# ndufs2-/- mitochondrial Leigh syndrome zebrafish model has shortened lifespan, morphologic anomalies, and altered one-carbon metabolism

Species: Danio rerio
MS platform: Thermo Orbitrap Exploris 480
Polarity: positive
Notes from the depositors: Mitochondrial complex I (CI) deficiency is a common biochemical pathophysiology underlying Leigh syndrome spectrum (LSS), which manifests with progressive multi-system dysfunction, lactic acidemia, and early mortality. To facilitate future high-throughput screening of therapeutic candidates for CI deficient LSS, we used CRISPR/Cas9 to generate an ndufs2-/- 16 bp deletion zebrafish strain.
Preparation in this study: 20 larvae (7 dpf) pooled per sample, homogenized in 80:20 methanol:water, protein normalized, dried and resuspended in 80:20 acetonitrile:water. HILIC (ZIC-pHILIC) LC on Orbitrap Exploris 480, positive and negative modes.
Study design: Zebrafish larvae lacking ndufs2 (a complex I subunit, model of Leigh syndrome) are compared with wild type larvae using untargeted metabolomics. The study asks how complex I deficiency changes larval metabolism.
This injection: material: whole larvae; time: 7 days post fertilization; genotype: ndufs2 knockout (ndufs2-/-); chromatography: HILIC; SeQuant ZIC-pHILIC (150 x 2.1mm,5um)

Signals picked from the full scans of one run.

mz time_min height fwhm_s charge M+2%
417.125 6.00 1.4e5 9 - -
158.154 6.00 1.3e5 27 - -
401.001 6.00 8.5e4 13 - -
206.101 6.02 1.1e6 6 1 -
363.045 6.02 3.7e5 14 - -
593.218 6.02 2.8e5 10 - -
385.027 6.02 1.8e5 14 - -
163.133 6.02 1.7e5 58 - -
213.993 6.02 1.6e5 10 - -
560.121 6.02 1.3e5 16 - -
222.014 6.02 9.7e4 13 - -
186.077 6.02 8.5e4 11 - -
129.103 6.05 4.8e5 9 - -
395.143 6.05 2.5e5 10 - -
476.126 6.05 2.3e5 9 - -
304.104 6.05 2.2e5 9 - -
195.123 6.05 1.8e5 7 - -
100.112 6.05 1.5e5 27 - -
401.075 6.05 1.4e5 9 - -
212.998 6.05 1.1e5 11 - -
536.094 6.05 9.4e4 9 - -
200.184 6.05 9.0e4 33 - -
558.059 6.05 8.7e4 7 - -
407.080 6.05 8.0e4 7 - -
162.113 6.07 5.7e5 7 - -
643.162 6.07 4.6e5 9 1 -
227.969 6.07 4.4e5 13 - -
576.095 6.07 2.7e5 11 - -
756.256 6.07 2.6e5 6 - -
275.074 6.07 1.9e5 16 - -
680.216 6.07 1.9e5 9 - -
552.068 6.07 1.7e5 13 - -
385.098 6.07 1.5e5 13 - -
182.032 6.07 1.3e5 34 - -
397.605 6.07 1.3e5 6 - -
498.120 6.07 1.2e5 9 - -
341.063 6.09 1.3e6 16 1 7
628.185 6.09 1.2e6 10 1 -
356.147 6.09 5.7e5 10 1 -
347.071 6.09 5.4e5 14 - -
175.036 6.09 4.3e5 11 - -
326.086 6.09 3.7e5 11 - -
146.060 6.09 3.4e5 14 - -
529.166 6.09 2.8e5 9 - -
250.025 6.09 2.2e5 17 - -
702.211 6.09 2.2e5 10 - -
246.555 6.09 2.2e5 9 - -
102.055 6.09 2.2e5 16 - -
389.617 6.09 2.2e5 7 2 -
486.145 6.09 1.8e5 9 - -
680.228 6.09 1.7e5 9 - -
170.118 6.09 1.6e5 9 - -
170.060 6.09 1.6e5 14 - -
144.081 6.09 1.5e5 13 - -
206.040 6.09 1.4e5 10 - -
747.923 6.09 1.4e5 30 2 -
87.044 6.09 1.4e5 20 - -
145.097 6.09 1.3e5 14 - -
1032.999 6.09 1.3e5 14 - -
551.148 6.09 1.2e5 10 - -
492.104 6.09 1.2e5 9 - -
385.127 6.09 1.0e5 13 - -
394.094 6.09 8.5e4 7 - -
514.094 6.09 8.0e4 10 - -
211.995 6.12 2.0e6 14 - -
219.117 6.12 1.9e6 9 1 -
196.021 6.12 1.9e6 17 1 -
176.128 6.12 1.5e6 6 - -
104.071 6.12 1.4e6 7 - -
550.071 6.12 4.8e5 13 - -
146.027 6.12 3.9e5 7 - -
159.092 6.12 3.2e5 13 - -
234.048 6.12 3.0e5 16 - -
191.010 6.12 2.6e5 19 - -
194.103 6.12 2.2e5 11 - -
474.128 6.12 2.1e5 9 - -
160.043 6.12 2.1e5 9 - -
534.097 6.12 2.0e5 11 - -
215.066 6.12 1.8e5 13 - -
323.078 6.12 1.7e5 10 - -
156.113 6.12 1.5e5 20 - -
206.095 6.12 1.4e5 10 - -
330.061 6.12 1.4e5 13 - -
606.371 6.12 1.4e5 10 - -
305.163 6.12 1.2e5 7 - -
160.097 6.12 1.1e5 6 - -
291.052 6.12 1.1e5 13 - -
252.058 6.12 1.1e5 13 - -
714.277 6.12 9.9e4 11 - -
190.144 6.12 9.4e4 11 - -
249.951 6.12 8.7e4 16 - -
143.118 6.12 7.7e4 7 - -
104.053 6.14 1.4e6 11 - -
206.150 6.14 3.2e5 9 - -
135.003 6.14 2.8e5 11 - -
151.058 6.14 2.3e5 10 - -
150.977 6.14 2.3e5 11 - -
339.055 6.14 7.7e4 9 - -
245.161 6.16 1.1e6 11 1 -
205.132 6.16 8.0e5 14 - -
232.049 6.16 1.8e5 7 - -
265.178 6.16 1.7e5 14 - -
151.056 6.16 1.4e5 10 - -
940.020 6.16 1.3e5 20 - -
186.124 6.16 1.0e5 27 - -
94.045 6.16 9.3e4 9 - -
159.077 6.16 8.6e4 21 - -
130.065 6.16 8.2e4 11 - -
236.150 6.19 8.7e5 10 1 -
216.081 6.19 5.1e5 11 - -
226.117 6.19 3.1e5 10 - -
111.092 6.19 2.5e5 21 - -
249.062 6.19 1.7e5 10 - -
265.036 6.19 1.3e5 14 - -
287.088 6.19 1.1e5 11 - -
181.029 6.21 1.9e6 26 - -
158.129 6.21 3.8e5 14 - -
367.095 6.21 3.4e5 11 - -
104.993 6.21 3.3e5 17 - -
166.073 6.21 3.3e5 14 - -
228.098 6.21 1.9e5 16 - -
160.046 6.21 1.7e5 26 - -
282.058 6.21 1.6e5 6 - -
242.091 6.21 1.2e5 10 - -
180.077 6.24 1.1e6 4 - -
140.002 6.24 1.0e6 46 - -
124.025 6.24 2.9e5 69 - -
172.153 6.24 2.2e5 14 - -
206.078 6.24 1.4e5 16 - -
260.076 6.26 1.1e6 11 1 -
204.131 6.26 6.2e5 10 - -
302.060 6.26 3.2e5 13 - -
143.082 6.26 2.5e5 9 - -
292.176 6.26 2.4e5 14 - -
204.139 6.26 2.3e5 10 - -
479.138 6.26 1.4e5 10 - -
148.078 6.26 1.1e5 17 - -
650.397 6.26 1.1e5 17 - -
276.050 6.28 7.8e5 10 - -
371.120 6.28 6.3e5 9 - -
201.072 6.28 4.8e5 21 - -
685.154 6.28 3.8e5 14 - -
236.040 6.28 3.1e5 10 - -
180.074 6.28 2.2e5 19 - -
275.998 6.28 2.0e5 23 - -
791.677 6.28 1.9e5 14 2 -
95.060 6.28 1.8e5 6 - -
198.291 6.28 1.7e5 11 - -
469.114 6.28 1.2e5 9 - -
295.072 6.28 1.0e5 6 - -
155.082 6.31 1.3e6 6 - -
157.080 6.31 1.1e6 20 - -
674.156 6.31 1.1e6 16 1 21
274.000 6.31 1.0e6 24 - -
433.115 6.31 7.1e5 14 1 -
455.098 6.31 6.5e5 16 - -
909.193 6.31 4.8e5 16 1 56
915.213 6.31 4.4e5 21 - -
83.061 6.31 4.0e5 16 - -
433.124 6.31 3.8e5 17 - -
462.118 6.31 3.8e5 23 - -
440.136 6.31 3.6e5 10 - -
157.074 6.31 3.0e5 16 - -
568.137 6.31 3.0e5 16 - -
575.623 6.31 3.0e5 20 2 -
187.127 6.31 2.8e5 29 - -
247.148 6.31 2.8e5 9 - -
440.120 6.31 2.6e5 9 - -
111.056 6.31 2.5e5 79 - -
260.024 6.31 2.5e5 10 - -
783.688 6.31 2.2e5 10 - -
794.685 6.31 2.1e5 13 2 -
222.056 6.31 2.1e5 10 - -
281.079 6.31 2.1e5 13 - -
395.168 6.31 2.0e5 13 - -
86.060 6.31 1.9e5 16 - -
559.648 6.31 1.8e5 20 - -
660.179 6.31 1.5e5 13 - -
268.133 6.31 1.4e5 16 - -
658.182 6.33 1.4e6 16 - -
696.150 6.33 1.3e6 24 - -
455.106 6.33 1.1e6 21 - -
877.245 6.33 1.1e6 16 1 24
280.079 6.33 1.0e6 11 1 19
130.087 6.33 9.7e5 11 - -
262.092 6.33 8.6e5 11 - -
455.093 6.33 6.8e5 11 - -
250.052 6.33 6.2e5 11 - -
296.056 6.33 6.0e5 10 - -
224.129 6.33 4.9e5 11 - -
690.131 6.33 4.5e5 14 - -
171.133 6.33 4.1e5 29 - -
630.195 6.33 4.1e5 9 - -
234.136 6.33 4.0e5 6 - -
478.091 6.33 3.5e5 14 - -
221.067 6.33 3.5e5 20 - -
226.119 6.33 3.5e5 10 - -
471.071 6.33 3.3e5 16 - -
237.041 6.33 3.0e5 19 - -
457.091 6.33 3.0e5 10 - -
95.061 6.33 3.0e5 14 - -
288.229 6.33 2.6e5 13 - -
479.086 6.33 2.5e5 16 - -
855.250 6.33 2.3e5 10 - -
409.176 6.33 2.2e5 10 - -
195.123 6.33 2.1e5 20 - -
803.173 6.33 2.1e5 20 - -
153.090 6.33 1.9e5 9 - -
219.098 6.33 1.8e5 14 - -
208.170 6.33 1.8e5 27 - -
614.218 6.33 1.7e5 14 - -
185.092 6.33 1.6e5 11 - -
517.335 6.33 1.5e5 16 - -
240.110 6.35 1.7e6 13 1 -
893.219 6.35 1.3e6 14 1 17
278.066 6.35 1.1e6 11 - -
493.062 6.35 7.4e5 24 - -
279.094 6.35 5.0e5 50 - -
178.061 6.35 2.7e5 10 - -
931.187 6.35 2.7e5 23 - -
685.655 6.35 2.5e5 19 - -
1112.282 6.35 2.3e5 10 - -
904.717 6.35 1.5e5 9 - -
713.127 6.35 1.3e5 9 - -
212.092 6.38 1.1e6 11 - -
146.166 6.38 9.8e5 26 1 -
174.059 6.38 7.0e5 11 - -
142.035 6.38 4.4e5 60 - -
184.063 6.38 4.1e5 26 - -
220.118 6.38 3.0e5 14 - -
693.141 6.38 3.0e5 21 2 -
296.118 6.38 2.7e5 20 - -
677.166 6.38 2.7e5 13 2 -
174.128 6.38 2.7e5 14 - -
213.124 6.38 2.7e5 21 - -
704.137 6.38 2.2e5 20 - -
199.192 6.38 2.2e5 14 - -
170.166 6.38 1.8e5 13 - -
82.053 6.38 1.6e5 20 - -
564.626 6.38 1.4e5 9 - -
916.216 6.38 1.2e5 11 - -
199.094 6.40 1.1e6 11 - -
116.070 6.40 7.9e5 6 - -
239.107 6.40 5.8e5 7 - -
116.069 6.40 5.1e5 10 - -
141.066 6.40 3.0e5 6 - -
158.118 6.40 2.5e5 29 - -
610.185 6.40 1.6e5 69 - -
112.112 6.40 1.5e5 54 - -
189.087 6.43 8.2e5 6 - -
277.188 6.43 4.5e5 13 - -
214.039 6.43 4.2e5 9 - -
239.088 6.43 3.5e5 13 - -
697.153 6.43 3.2e5 23 - -
160.035 6.43 2.8e5 7 - -
351.098 6.43 2.7e5 11 - -
688.665 6.43 2.3e5 16 - -
567.635 6.43 2.1e5 23 - -
284.100 6.45 1.8e6 11 1 -
322.056 6.45 1.3e6 10 - -
160.061 6.45 7.8e5 10 - -
335.121 6.45 4.3e5 11 - -
154.098 6.45 3.4e5 19 - -
337.137 6.45 3.1e5 11 - -
162.051 6.45 2.5e5 9 - -
450.184 6.45 2.5e5 6 - -
236.040 6.45 2.3e5 17 - -
192.123 6.45 2.2e5 13 - -
119.016 6.45 2.2e5 14 - -
131.082 6.45 2.0e5 16 - -
466.162 6.45 2.0e5 7 - -
93.045 6.45 1.7e5 21 - -
296.146 6.45 1.6e5 10 - -
201.124 6.45 1.6e5 13 - -
104.107 6.45 1.6e5 21 - -
257.138 6.45 1.5e5 17 - -
330.203 6.45 1.5e5 20 - -
578.632 6.45 1.4e5 11 - -
557.140 6.45 1.4e5 17 - -
306.082 6.47 1.3e6 10 1 -
680.176 6.47 9.9e5 23 1 -
104.071 6.47 8.2e5 14 - -
235.129 6.47 5.2e5 9 - -
659.185 6.47 5.1e5 17 - -
111.075 6.47 4.8e5 11 - -
201.095 6.47 4.7e5 20 - -
899.239 6.47 3.5e5 10 - -
259.029 6.47 3.0e5 24 - -
481.180 6.47 2.7e5 10 - -
159.113 6.47 2.7e5 11 - -
222.074 6.47 2.4e5 21 - -
257.136 6.47 2.2e5 19 - -
586.619 6.47 2.1e5 20 - -
357.103 6.47 1.9e5 14 - -
802.672 6.47 1.8e5 17 - -
197.884 6.47 1.6e5 20 - -
164.092 6.47 1.6e5 23 - -
228.233 6.47 1.2e5 56 - -
160.097 6.50 8.5e5 9 - -
712.124 6.50 6.5e5 23 - -
181.081 6.50 3.7e5 11 - -
243.055 6.50 3.7e5 26 - -
456.110 6.50 2.4e5 13 - -
158.081 6.50 2.1e5 40 - -
214.091 6.50 2.0e5 24 - -
494.065 6.50 1.8e5 21 - -
440.124 6.50 1.7e5 14 - -
220.074 6.50 1.6e5 7 - -
418.141 6.50 1.3e5 10 - -
198.096 6.52 1.2e6 6 - -
198.097 6.52 6.5e5 13 - -
226.776 6.52 3.3e5 21 - -
761.590 6.52 3.0e5 16 - -
806.571 6.52 2.7e5 11 - -
124.087 6.52 2.5e5 19 - -
97.040 6.52 2.2e5 57 - -
432.283 6.52 2.0e5 11 - -
453.140 6.52 2.0e5 13 - -
758.571 6.52 2.0e5 13 - -
134.072 6.52 1.9e5 26 - -
130.159 6.54 7.5e5 7 - -
316.151 6.54 4.6e5 9 - -
688.163 6.54 2.6e5 23 - -
178.061 6.54 2.5e5 7 - -
172.134 6.54 2.0e5 27 - -
288.204 6.54 1.8e5 11 - -
179.064 6.54 1.4e5 60 - -
157.097 6.54 1.4e5 13 - -
169.134 6.54 1.3e5 7 - -
99.055 6.54 1.2e5 49 - -
194.118 6.57 6.0e5 40 - -
144.102 6.57 3.2e5 11 - -
359.230 6.57 2.7e5 10 - -
152.071 6.57 2.4e5 10 - -
192.075 6.57 2.4e5 10 - -
713.128 6.57 1.7e5 9 - -
270.149 6.57 1.7e5 33 - -
289.140 6.57 1.5e5 6 - -
150.067 6.59 5.0e5 24 - -
186.113 6.59 2.2e5 7 - -
296.056 6.59 1.4e5 10 - -
192.139 6.59 1.3e5 6 - -
186.149 6.59 9.1e4 13 - -
108.056 6.59 8.0e4 16 - -
217.155 6.62 7.6e5 7 - -
143.082 6.62 6.9e5 13 - -
178.123 6.62 4.1e5 6 - -
201.160 6.62 2.6e5 4 - -
204.136 6.62 1.9e5 10 - -
288.156 6.62 1.3e5 17 - -
214.092 6.62 1.1e5 13 - -
214.253 6.62 9.6e4 9 - -
591.326 6.62 7.9e4 13 - -
94.045 6.62 7.5e4 29 - -
231.171 6.64 1.8e6 9 1 -
171.150 6.64 1.5e6 40 1 -
295.123 6.64 1.1e6 9 1 -
184.145 6.64 3.2e5 7 - -
185.129 6.64 2.7e5 10 - -
101.060 6.64 2.5e5 6 - -
184.181 6.64 1.8e5 20 - -
100.076 6.64 1.3e5 19 - -
318.038 6.64 9.2e4 9 - -
116.107 6.66 2.0e6 7 - -
179.118 6.66 4.1e5 6 - -
115.123 6.66 3.4e5 6 - -
124.025 6.66 2.8e5 20 - -
164.074 6.66 1.9e5 7 - -
100.112 6.66 1.8e5 31 - -
265.178 6.66 1.6e5 9 - -
147.048 6.66 1.4e5 9 - -
98.097 6.66 1.3e5 6 - -
247.141 6.66 1.2e5 9 - -
318.035 6.66 1.1e5 10 - -
105.074 6.66 9.2e4 10 - -
96.045 6.66 8.8e4 39 - -
191.148 6.69 1.9e6 11 1 -
185.059 6.69 4.2e5 20 - -
158.154 6.69 3.3e5 11 - -
152.107 6.69 2.9e5 7 - -
166.055 6.69 2.7e5 14 - -
130.050 6.69 2.3e5 16 - -
160.902 6.69 1.4e5 20 - -
247.005 6.69 1.2e5 16 - -
182.068 6.69 1.1e5 9 - -
146.082 6.71 1.5e6 10 1 -
189.087 6.71 7.6e5 11 - -
162.149 6.71 6.7e5 6 1 -
211.070 6.71 4.8e5 11 - -
184.063 6.71 4.0e5 21 - -
260.198 6.71 3.4e5 14 - -
227.044 6.71 1.6e5 11 - -
233.052 6.71 1.5e5 10 - -
207.125 6.71 1.4e5 14 - -
187.108 6.71 1.3e5 13 - -
172.061 6.71 1.1e5 11 - -
206.078 6.71 9.9e4 19 - -
184.057 6.71 9.0e4 17 - -
186.996 6.71 8.6e4 13 - -
171.077 6.71 7.6e4 10 - -
